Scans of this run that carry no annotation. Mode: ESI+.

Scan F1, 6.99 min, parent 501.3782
90.0639  1
109.0981  1
125.0976  1
133.0866  1
142.9492  1
151.1188  1
161.0934  1
173.0605  1
235.1308  1
253.2000  1
271.1362  1
275.1685  1
301.3538  1
325.2710  1
336.8409  1
343.2321  1
363.1420  1
395.0710  1
401.2689  1
402.7778  1
405.3033  1
425.8563  1
457.9676  1
481.4076  1
498.4155  1
499.3770  17
499.8070  1
501.3769  100

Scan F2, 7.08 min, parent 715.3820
142.9485  4
161.0116  1
164.9291  1
170.8905  1
177.1118  1
225.0536  2
229.0295  1
274.1181  1
277.2245  1
337.1035  100
338.1080  22
339.1145  3
340.1050  1
340.6788  2
383.2163  1
401.2658  14
402.2702  2
424.2160  2
461.2458  1
541.3275  1
563.9273  1
615.4150  4
616.4214  1
633.4360  1
668.2203  1
700.5025  1
713.4115  2
713.4570  2

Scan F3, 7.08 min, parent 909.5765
87.0432  3
99.0822  5
113.1311  4
130.9293  6
147.1176  4
162.9855  4
203.1232  3
224.0199  4
315.1789  4
333.1674  4
337.1061  5
381.3702  4
393.2018  4
428.1938  4
436.8130  3
488.3664  3
564.4778  4
646.4623  3
795.3495  3
807.2247  4
863.5696  10
864.5493  7
905.5431  5
905.6173  9
906.4755  4
906.6235  10
907.5432  6
909.5770  100

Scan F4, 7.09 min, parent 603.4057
124.9977  9
151.1088  7
174.0981  6
175.1475  6
221.1479  8
229.1457  8
231.0051  6
242.2782  11
266.8739  6
333.2935  6
336.1447  10
338.1147  6
348.2053  6
373.0406  7
421.2367  6
439.3455  6
465.3033  6
470.1762  9
484.3596  6
508.1139  8
541.0048  6
563.1229  8
571.4451  8
581.3073  12
585.3828  7
600.0345  6
601.3702  18
603.4038  100

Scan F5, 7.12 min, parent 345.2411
105.0343  33
114.0978  6
163.0774  100
164.0795  7
201.1682  4
221.1397  6
254.2467  7
266.8997  5
310.3265  8
343.1691  7
345.2386  72

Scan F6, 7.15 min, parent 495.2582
108.0859  6
121.0992  7
133.0971  6
161.0968  6
195.1317  10
205.1032  7
207.0486  5
223.1659  6
242.2853  8
251.0251  8
283.1415  9
283.1758  14
284.1776  6
293.1789  7
332.2339  6
360.3085  6
410.7833  5
430.0256  7
435.0835  6
439.1974  14
441.2186  9
450.3455  7
465.3185  5
475.2892  5
476.3087  12
482.4008  6
493.3264  30
495.2563  100

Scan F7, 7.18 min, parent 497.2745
81.0725  3
87.0460  3
93.0661  3
101.0727  3
123.0795  3
142.9508  5
149.0588  3
153.0867  2
155.0101  5
198.9996  3
308.0953  2
340.7069  3
365.1903  7
368.1523  2
385.1498  9
400.2107  3
420.2828  3
434.9499  3
435.3687  3
439.1907  5
441.2127  30
442.2108  7
494.5641  6
495.2507  7
495.3054  4
495.3496  4
495.5718  4
497.2738  100

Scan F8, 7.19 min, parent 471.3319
127.1500  4
139.0040  4
147.1181  4
149.0719  5
167.0689  5
171.1053  4
186.0043  5
187.0908  5
195.0956  4
203.1310  5
208.1005  4
213.0061  4
223.0708  4
233.0431  4
245.1424  4
251.0499  15
269.0688  4
271.1140  4
286.7021  4
300.2073  4
307.1075  8
307.8635  4
363.1771  6
419.2307  5
423.6832  4
468.4985  4
469.3133  7
471.3259  100

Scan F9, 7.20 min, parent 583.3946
89.0572  9
115.0762  6
121.0624  6
135.1164  10
156.8723  8
159.1181  7
169.1033  6
185.2176  6
186.1264  7
210.8572  7
215.1494  9
219.1007  6
233.1827  6
244.1642  7
265.1645  6
283.2673  6
291.2173  6
325.0400  7
337.1012  9
361.2595  7
399.4344  6
438.2446  8
466.3683  6
550.4201  9
554.3511  9
572.9088  13
581.3147  7
583.3910  100

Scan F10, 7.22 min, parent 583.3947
81.0313  5
95.0849  10
107.0851  5
113.1335  8
117.0871  7
118.0939  5
121.0278  6
124.0372  5
157.1028  7
165.1271  6
189.1693  6
207.0988  5
225.0705  5
263.0813  5
271.1657  8
315.2081  7
323.0801  8
327.2387  5
337.2528  6
340.7428  6
365.1262  8
488.3420  6
538.6559  5
543.3984  6
580.4499  5
580.9214  12
581.2886  7
583.3918  100

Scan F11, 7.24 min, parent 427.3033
119.0882  5
121.0938  3
135.1156  3
137.1338  4
145.0980  4
155.1118  5
159.1158  3
165.1282  3
186.9036  3
187.1464  3
199.1314  3
203.1443  4
243.2094  3
289.2317  5
292.3409  4
311.3062  4
314.2170  3
322.8866  4
358.3474  4
367.3016  4
382.3352  4
393.3555  4
397.3948  3
407.3382  3
425.2224  4
425.2777  4
425.3510  5
427.3025  100

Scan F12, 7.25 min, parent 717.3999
87.0416  4
177.0986  5
206.1317  5
211.1391  5
231.0845  5
233.1715  4
298.3459  4
300.9098  3
308.3039  5
336.2152  7
337.1047  100
338.0779  6
338.1124  18
346.8302  6
401.2447  4
413.3241  3
415.2427  4
419.2451  5
485.4563  4
495.3332  4
496.3461  5
506.3059  4
531.3781  5
624.3958  3
679.4693  4
714.4303  4
714.4907  8
715.4727  4

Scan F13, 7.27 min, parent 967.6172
133.0856  3
196.0854  3
215.1669  3
351.0161  4
421.2972  3
441.2338  3
443.3589  3
499.2690  3
499.3821  3
501.3713  3
504.2990  4
587.5844  4
591.1152  3
645.2677  4
701.4752  3
714.3206  5
718.3276  3
721.8652  3
775.1602  4
863.5898  4
865.5960  3
921.6213  6
951.6376  3
963.6555  6
963.7310  5
964.6215  3
964.6661  4
967.6198  100

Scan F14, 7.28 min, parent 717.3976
308.2930  1
337.1041  100
338.1065  15
339.1118  2
403.2827  11
404.2859  2

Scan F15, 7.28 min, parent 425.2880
95.0858  3
106.0731  3
111.0794  2
134.9861  2
139.0030  3
180.9879  6
201.1662  4
203.1152  4
218.1517  3
231.1566  2
253.2211  2
281.1716  2
328.9060  2
367.2620  3
377.3245  4
385.3500  2
390.2198  2
408.2707  3
409.2958  2
423.2642  3
423.3586  4
425.2903  100

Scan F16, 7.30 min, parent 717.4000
81.0321  1
147.0173  1
177.1196  1
215.1516  1
252.2994  1
337.1035  100
338.1076  27
339.0722  1
339.1044  4
403.2799  16
404.1938  1
404.2557  1
404.2842  3
508.7699  1
543.3788  2
617.4353  1
699.2955  1
699.4642  1
714.4948  3
714.5728  1
715.4374  1
715.4872  3

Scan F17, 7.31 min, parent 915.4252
179.0714  2
213.0235  1
247.9395  2
259.0310  3
315.0950  9
316.0989  1
371.1177  1
399.1955  1
443.1832  1
445.2275  1
453.9490  1
471.1743  1
499.2432  3
501.2589  1
527.2413  4
528.2388  2
545.2509  3
601.1914  1
601.3116  100
602.3130  30
603.3168  4
677.9667  2
789.9921  4
913.5734  1

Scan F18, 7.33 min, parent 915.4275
179.0689  4
180.0707  1
215.0406  1
259.0322  4
315.0994  13
369.1093  1
471.1719  1
499.2473  3
521.3725  1
527.2419  4
528.2526  2
545.2441  3
565.9576  3
601.3129  100
602.3135  33
603.3175  5
604.3019  1
677.9686  3
789.9912  3

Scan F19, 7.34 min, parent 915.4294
177.0272  1
179.0674  5
241.0263  1
247.9313  2
259.0348  7
315.0949  9
337.9422  1
371.1068  1
371.1289  1
427.1864  1
443.1929  1
471.1793  4
499.2529  2
501.2537  2
527.2388  3
529.2433  1
545.2502  4
565.9642  2
601.2066  3
601.3118  100
602.2247  2
602.3178  33
603.3191  8
604.3350  1
677.9824  4
789.9819  2
911.6241  3
912.6442  2

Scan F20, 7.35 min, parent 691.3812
161.1378  5
164.1138  3
177.1181  3
178.9970  3
184.0676  3
220.0342  3
221.0195  3
224.9730  4
233.0780  3
275.2905  4
301.9647  3
306.8368  4
336.1913  5
337.1052  100
337.2753  4
338.1066  27
339.0115  4
339.1064  8
371.1091  3
377.2638  14
378.2713  5
403.2633  4
403.2923  4
411.2131  4
551.3540  5
685.4302  6
689.4494  5
689.5168  4

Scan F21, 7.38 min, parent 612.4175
117.0913  11
140.0388  4
157.1049  6
157.1246  4
175.1332  6
186.1219  8
233.1806  5
244.1628  6
273.7008  5
293.1230  4
321.2355  3
331.2213  3
337.1180  3
340.1124  3
371.2386  4
389.2069  3
419.3946  4
429.3580  5
568.0064  3
579.3072  3
601.9612  4
609.3716  4
609.4154  5
609.4701  3
609.9332  5
610.3863  3
610.4484  6
612.4158  100

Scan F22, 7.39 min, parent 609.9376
115.0767  34
117.0923  100
151.1120  30
175.1309  37
182.0432  21
187.0379  17
215.1477  76
218.1234  24
233.1665  29
234.1724  22
239.0660  22
273.1762  25
295.1536  18
313.1943  18
360.2490  21
401.7476  22
403.2937  23
429.3720  27
445.2757  21
447.2734  18
457.7804  18
497.3723  18
551.1220  21
577.2944  27
590.5936  23
598.3992  20
605.4180  23
608.3723  41

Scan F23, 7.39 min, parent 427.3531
81.0710  40
101.0712  59
134.1091  41
142.9470  57
161.1290  40
165.0920  100
173.0998  76
173.1306  41
175.1579  47
207.1736  43
217.1174  41
221.1922  48
247.2309  59
249.2178  47
271.1878  55
275.1969  43
291.1962  40
319.9355  41
327.2702  53
365.1330  50
372.2783  43
401.3811  40
411.3072  57
411.3412  52
411.3717  60
411.3995  64
414.9546  41
425.2845  74

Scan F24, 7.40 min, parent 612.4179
101.0932  4
117.0920  9
155.0142  3
163.0848  5
175.1389  5
186.1239  8
215.1491  4
221.1428  3
233.0778  3
233.1755  5
244.1678  5
320.0157  3
349.2480  3
423.3708  4
443.0789  3
488.3196  3
493.2635  3
538.3518  3
544.2404  3
595.2696  3
601.4155  4
608.8520  4
609.3118  4
609.3666  8
609.4526  3
609.9272  3
610.3995  4
612.4139  100

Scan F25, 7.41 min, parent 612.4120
117.0726  5
117.0893  21
119.8627  5
153.0928  3
175.1340  7
179.0690  4
186.1226  4
215.1572  5
258.1684  3
273.2020  6
282.2735  4
308.1623  3
315.1030  4
317.1765  8
331.2180  4
449.3102  3
540.4720  4
564.5222  3
576.8947  3
595.3241  7
601.4353  5
601.9352  6
609.3770  7
609.9139  4
609.9762  4
610.1190  3
610.4414  10
612.4159  100

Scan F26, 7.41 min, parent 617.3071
83.0854  5
117.0621  5
151.0731  6
177.0255  7
185.1373  4
211.1255  5
241.0064  4
259.0424  5
266.8715  4
269.1408  5
275.0274  4
315.1034  9
319.1917  4
337.1065  8
337.1627  4
340.2909  5
344.3032  5
362.2198  5
401.2894  14
449.3152  5
483.2761  5
545.2253  4
613.4328  8
614.3677  8
614.4290  7
615.4250  19
615.5960  7
617.3094  100

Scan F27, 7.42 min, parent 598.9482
81.0282  18
117.0920  100
127.1086  12
175.1372  18
180.9898  30
186.1235  50
191.0113  12
200.1268  14
215.1457  27
226.1265  13
237.0325  14
262.9395  15
283.2677  16
314.8003  15
315.1003  67
329.2471  12
496.2782  12
505.3339  21
521.2385  18
524.2756  12
527.2601  13
545.2476  29
550.8044  16
579.3430  17
580.3255  15
597.1749  17
597.3600  60
597.4263  35

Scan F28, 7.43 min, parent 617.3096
98.9792  9
175.1390  11
179.0714  15
183.0080  8
231.2122  9
245.1616  8
246.1681  12
261.1151  10
261.1777  8
269.1381  8
270.8265  8
275.0341  11
277.1351  10
315.0954  18
338.8298  10
389.1643  8
393.9616  9
396.2157  9
401.2816  12
481.2564  10
543.2407  8
595.8340  8
600.4127  12
613.9341  32
614.4328  27
615.4333  10
615.5784  12
617.3112  100

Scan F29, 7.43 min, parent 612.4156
81.0367  4
89.0598  7
101.0974  4
102.0631  4
117.0911  8
157.1131  6
177.0316  4
186.1232  9
199.0952  4
224.1395  4
264.1866  4
267.1575  4
298.2626  5
301.0970  4
317.1134  4
331.7505  3
349.1564  4
412.3679  3
505.0814  4
594.3121  4
595.3120  5
601.9321  4
603.0083  3
609.2034  4
609.3730  9
609.4106  5
609.9089  3
612.4180  100

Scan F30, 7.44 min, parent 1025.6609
88.0338  4
155.1153  5
157.1036  4
164.9311  6
181.0986  5
191.1206  4
221.0826  4
229.1278  5
365.1079  4
463.3058  4
480.9320  6
490.3379  5
578.9313  4
590.3143  4
804.0425  4
832.3555  5
863.5714  5
883.6125  5
921.5730  6
979.6478  9
980.6782  7
1020.7239  4
1021.0273  4
1021.6832  8
1021.7462  6
1023.5959  5
1023.7161  6
1025.6598  100

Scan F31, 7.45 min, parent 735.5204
87.0442  6
93.0772  5
131.0888  5
159.1194  5
186.1214  6
187.0246  5
205.1608  6
215.1679  6
267.1306  6
311.2989  5
337.1068  13
338.1071  10
418.9131  5
422.2474  8
437.7326  6
485.1515  8
489.3546  9
519.3491  6
634.3782  7
660.2090  5
686.0418  6
689.4556  6
704.9758  6
715.4758  6
726.9991  6
733.5084  6
733.9031  6
735.5201  100

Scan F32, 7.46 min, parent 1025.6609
87.0430  8
175.1340  4
243.0051  3
245.1245  3
265.2195  3
333.1944  4
337.0877  2
360.2314  3
414.2961  3
438.7740  3
512.3570  5
517.3500  3
518.8296  4
551.2331  3
613.3836  3
669.3149  3
730.2829  4
774.0924  3
777.5147  3
789.3177  3
829.4196  3
979.1342  3
979.6649  11
1017.6561  3
1021.6047  4
1021.6981  12
1022.7187  3
1025.6603  100

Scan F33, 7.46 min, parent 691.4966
248.8349  7
275.0561  5
277.8827  6
283.2077  5
288.0812  5
300.2692  6
337.1054  38
342.8903  5
361.1631  6
375.2521  9
381.2932  6
383.3307  5
399.2331  5
409.0043  6
439.2812  5
449.2926  8
532.3195  5
534.3593  7
549.4853  6
573.4427  7
587.2104  7
654.4760  5
685.4415  19
688.3840  6
688.5630  8
689.3541  15
689.4973  12
691.4965  100

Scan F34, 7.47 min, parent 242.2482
83.0862  4
84.0809  5
85.0874  5
85.1039  4
149.1335  5
184.9762  4
207.1331  5
242.2507  100

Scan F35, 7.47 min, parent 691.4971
133.1070  9
166.0228  5
167.1033  5
231.1425  6
233.0888  7
282.2769  6
337.1136  12
338.1086  6
352.3180  6
365.1468  9
372.8616  6
381.2818  6
403.2900  9
499.0475  8
504.2159  8
505.3346  6
551.2603  6
597.2896  6
635.3986  6
641.3778  7
653.1851  8
685.4269  8
685.8759  8
687.5242  7
688.4411  14
688.9437  5
689.4213  8
691.4946  100

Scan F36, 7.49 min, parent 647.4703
85.1004  2
133.0829  3
144.1119  3
170.0212  4
175.1063  2
233.1732  2
244.8665  2
250.1230  4
293.1693  2
294.1677  3
294.2170  2
306.0407  5
317.0630  4
327.2803  2
329.2128  3
335.2735  3
336.2069  2
337.0182  3
337.1044  100
338.1080  7
368.8690  2
528.0660  3
604.4339  2
629.4025  2
639.9391  2
641.4021  7
645.4582  5
647.4714  68

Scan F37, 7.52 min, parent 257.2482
83.0856  8
85.1043  7
89.0613  16
97.0620  8
97.0980  18
107.0844  6
121.1023  5
126.0997  7
136.9709  14
154.0927  7
159.1390  6
163.1527  7
173.1506  10
182.1600  13
187.1698  8
215.1990  7
219.1919  6
247.2241  6
257.2495  100

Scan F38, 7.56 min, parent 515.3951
85.1049  3
133.0306  3
147.1159  4
149.1359  4
199.8904  4
213.1126  3
217.1923  4
237.0987  3
257.2442  3
284.2648  3
285.1526  3
301.7228  4
304.8316  3
323.0899  4
337.1047  6
339.2923  4
395.2743  5
415.1865  3
429.3395  4
481.3571  3
495.3289  5
497.3453  3
509.0673  4
510.3453  3
512.5128  3
513.3517  12
513.4744  4
515.3891  100

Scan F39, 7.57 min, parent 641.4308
110.1044  4
117.0910  13
135.1044  5
175.1333  4
186.1261  9
189.1642  4
203.0473  4
215.1472  10
230.2164  6
233.1470  4
233.1820  6
244.1717  10
273.6960  5
313.2720  4
326.1983  9
337.1142  8
361.7140  5
411.3419  5
587.5316  4
630.9582  4
638.4377  4
638.4819  4
638.9614  11
639.4564  11
641.4382  100

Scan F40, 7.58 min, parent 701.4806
95.0864  4
117.0954  5
123.0047  4
184.0744  6
187.0620  5
189.1637  4
207.1163  4
213.0471  5
234.0775  4
244.8985  5
305.2661  5
306.2772  10
309.2790  6
337.0943  4
354.3068  4
365.1336  8
455.2943  6
507.9086  4
542.2688  6
569.4125  4
582.5569  5
605.0569  4
625.3709  4
687.4865  6
698.5467  4
698.6500  4
699.4951  10
701.4819  100

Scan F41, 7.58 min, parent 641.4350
89.0588  7
117.0914  17
121.0594  6
121.0981  6
133.1005  6
137.1358  8
145.1020  11
151.0057  7
164.9281  8
175.1364  8
186.1266  10
244.1610  6
257.9632  7
261.1109  14
292.2175  6
325.1998  10
337.1093  18
338.1070  7
361.3205  7
365.1321  7
416.2290  8
427.7902  7
448.8497  6
506.3509  6
532.3674  8
621.4169  8
639.4381  17
641.4357  100

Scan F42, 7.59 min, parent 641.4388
115.0741  8
117.0935  7
118.0936  5
142.0516  3
147.1122  3
157.0825  3
161.1024  3
181.0465  3
186.1351  4
214.1779  3
233.1761  14
244.1685  3
273.1906  7
282.2778  4
302.1628  3
302.2050  11
325.1996  11
331.2101  7
337.1043  6
380.3352  3
447.8102  3
524.5070  4
621.4175  4
630.9463  4
639.4529  7
639.6165  4
641.4363  100

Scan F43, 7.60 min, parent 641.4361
101.0723  3
117.0916  4
126.0934  2
159.0750  2
167.1106  2
175.1337  5
186.1252  8
215.1449  4
233.1741  4
282.1911  2
302.2092  2
325.1977  14
331.2313  2
337.1045  6
347.2084  3
532.5405  2
563.3845  2
622.4207  5
630.9258  3
630.9711  3
631.4524  3
633.4270  3
638.3542  3
638.5920  3
638.6472  3
638.8047  3
639.3836  3
641.4357  100

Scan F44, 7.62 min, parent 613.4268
87.0439  6
117.0377  6
127.0414  6
170.9397  4
231.0610  5
246.1563  4
250.1395  6
252.8748  4
262.1273  4
279.2688  5
305.1204  4
308.3121  8
469.3181  5
516.8282  5
519.2624  4
576.3264  4
576.4659  4
592.4304  4
593.4730  7
599.4384  6
609.3879  4
609.8668  9
610.5582  6
611.4002  8
611.4714  5
611.8882  5
611.9210  6
613.4341  100

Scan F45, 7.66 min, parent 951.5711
87.0441  3
109.0575  4
124.9992  3
127.1489  3
149.0273  4
175.1281  3
176.9907  3
177.1151  3
188.1480  3
236.2109  3
273.2462  3
289.2211  3
332.9464  3
337.1039  6
415.1978  3
423.3068  3
433.2872  3
459.2163  6
462.2362  4
521.3958  3
559.5428  3
617.3136  3
640.9667  3
742.5047  3
775.5191  4
836.6637  4
947.5414  4
951.5762  100

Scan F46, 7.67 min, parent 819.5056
85.1002  5
141.1638  4
150.9916  3
187.0330  3
195.0427  4
213.0490  7
328.3114  4
337.1080  7
358.2672  4
371.0186  5
388.7444  4
433.0029  5
437.3191  3
506.3454  4
541.2622  4
559.3673  4
579.2686  4
586.3946  6
591.3032  5
658.5614  3
670.1371  4
725.0110  4
727.4758  4
815.5362  4
816.6580  5
817.4919  4
817.5499  4
819.4949  100

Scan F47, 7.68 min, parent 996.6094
127.0167  11
161.1131  7
177.1049  8
185.1352  9
237.1083  8
239.0895  7
301.0414  7
305.1678  9
337.1225  8
382.9531  7
406.2931  7
412.2532  8
509.3430  7
511.3281  7
533.3768  7
557.3884  7
573.3360  10
598.6677  7
607.2379  9
614.4197  12
617.2957  10
652.5321  8
675.4018  11
727.5543  8
808.2521  10
977.6357  8
994.7076  11
996.6065  100

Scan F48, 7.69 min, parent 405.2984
157.0169  5
164.9364  6
197.0963  5
225.0380  6
238.0833  9
278.0641  7
325.1238  5
337.1078  9
342.0458  5
345.2423  6
362.1736  6
363.1589  5
364.7831  5
395.7194  9
403.2110  6
403.3428  5
405.2968  100

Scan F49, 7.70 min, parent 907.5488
133.0901  3
158.9743  3
164.9354  3
196.9949  3
221.0575  3
221.1453  3
241.0877  3
253.1931  3
301.1091  4
353.0380  4
373.1054  3
401.2857  5
445.3092  3
457.1380  3
523.3550  6
524.3641  4
534.3763  6
576.8201  3
663.8935  4
710.2160  3
711.0911  3
765.3672  3
902.5219  3
904.6269  3
905.5827  9
905.6335  3
905.6812  4
907.5539  100

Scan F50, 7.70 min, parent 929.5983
142.9459  6
199.1283  6
234.9792  6
275.1647  7
323.0957  14
331.1757  10
357.2560  8
365.1411  6
401.2854  7
405.3007  6
411.1349  8
419.2320  6
427.3089  9
489.3455  13
499.3883  6
524.2584  6
533.3635  17
551.3242  14
641.3823  6
676.0732  9
794.0164  9
925.0153  6
925.4445  7
926.5920  10
926.6694  10
927.0302  7
927.6361  8
929.5966  100

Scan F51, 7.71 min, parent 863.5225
124.9336  3
163.0722  2
202.0206  2
337.1072  5
342.7540  3
377.1703  3
403.1204  3
411.1925  3
436.7397  2
489.3329  3
490.3362  3
521.3085  3
525.7335  3
550.3321  2
550.3783  4
551.2028  3
551.3186  33
552.3158  4
552.3431  5
565.1451  2
778.6232  3
787.4244  2
859.5263  2
859.5920  3
860.5345  3
860.6049  4
861.5923  6
863.5277  100

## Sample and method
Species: Homo sapiens
Instrument: maXis
Study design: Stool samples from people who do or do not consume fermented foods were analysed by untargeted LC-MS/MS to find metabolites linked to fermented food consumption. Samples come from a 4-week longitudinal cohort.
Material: feces
Study: Danone fermentation study
